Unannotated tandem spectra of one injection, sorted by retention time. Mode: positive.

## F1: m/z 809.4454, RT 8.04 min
809.4462:999 555.2224:363 581.2373:209 329.0279:169 270.9863:109 583.4354:74 299.1966:37 273.1803:33 198.9656:31 288.9965:20 345.0194:11 91.9265:10 182.9683:10 267.0435:10 159.0150:9 773.5994:9 272.8235:9 168.9546:9 312.8008:8 91.9313:8 96.9117:8 187.7977:7

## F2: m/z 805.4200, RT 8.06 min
198.9745:999 805.4153:866 737.4350:683 577.2040:226 555.2209:210 329.0278:141 270.9863:111 216.9854:63 89.0421:50 176.9924:48 273.1816:44 295.1645:35 435.1900:34 101.0712:22 195.0032:21 288.9979:21

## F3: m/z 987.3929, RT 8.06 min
783.4313:999 555.2219:347 286.9905:125 345.0227:70 148.9255:68 329.0281:65 270.9857:59 851.4479:49 273.1806:47 873.4026:29 308.9728:24 232.9483:23

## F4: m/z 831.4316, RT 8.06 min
198.9745:999 763.4505:780 831.4288:131 435.1891:68 299.1965:62 283.0177:61 176.9923:51 216.9844:50 487.2463:41 89.0419:41 160.9979:38 509.2256:30 124.9376:28

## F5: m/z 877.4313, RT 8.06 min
809.4456:999 555.2222:243 581.2393:130 226.9516:124 329.0278:109 90.9768:90 158.9643:67 270.9862:63 273.1793:26 198.9752:21

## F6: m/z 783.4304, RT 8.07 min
783.4312:999 555.2217:535 329.0277:159 270.9859:112 273.1802:65 288.9968:27 198.9648:22 557.4172:18 286.9806:14 453.2823:14 228.9756:14 226.9504:11

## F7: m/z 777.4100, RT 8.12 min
549.2045:999 777.4131:937 282.9792:568 567.2157:301 285.2414:246 201.0077:222 303.1837:188 300.9880:175 264.9681:116 161.0121:104 144.9810:102 285.1741:98 240.9686:83 91.9298:72 198.9586:67 751.9903:61 341.2040:59 143.0019:51 567.1271:50 91.9240:49 81.0702:47 80.9595:43

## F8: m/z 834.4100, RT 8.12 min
285.2422:999 583.1888:881 372.9892:332 198.9690:282 298.9514:242 262.9311:232 357.1721:142 280.9408:107 319.1556:106 336.9672:98 354.9783:90 312.9666:75 301.1473:43 164.9847:39 95.0855:38 565.1744:37 270.9581:35 146.9747:34 109.1013:34 495.4425:33 216.9793:31 233.0111:29 230.9951:29 206.9954:25 211.2059:24 123.1169:24 318.9581:23 523.1658:22 132.9583:22 604.4790:22 667.4927:21 85.1016:21 425.1971:20

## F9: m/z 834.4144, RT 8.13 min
285.2422:999 583.1889:844 372.9890:312 198.9695:297 298.9514:274 262.9314:214 280.9413:145 301.1462:135 319.1570:120 357.1729:65 354.9800:62 565.1768:56 95.0858:48 270.9574:43 230.9955:42 336.9674:40 85.1014:35 747.1859:33 495.4393:32 312.9673:30 229.2195:29 109.1015:29 711.1415:29 351.2685:27

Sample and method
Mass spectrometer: Q-Exactive
Sample: run type: blank
Title: Pseudonitzschia Metabolomes
Keywords: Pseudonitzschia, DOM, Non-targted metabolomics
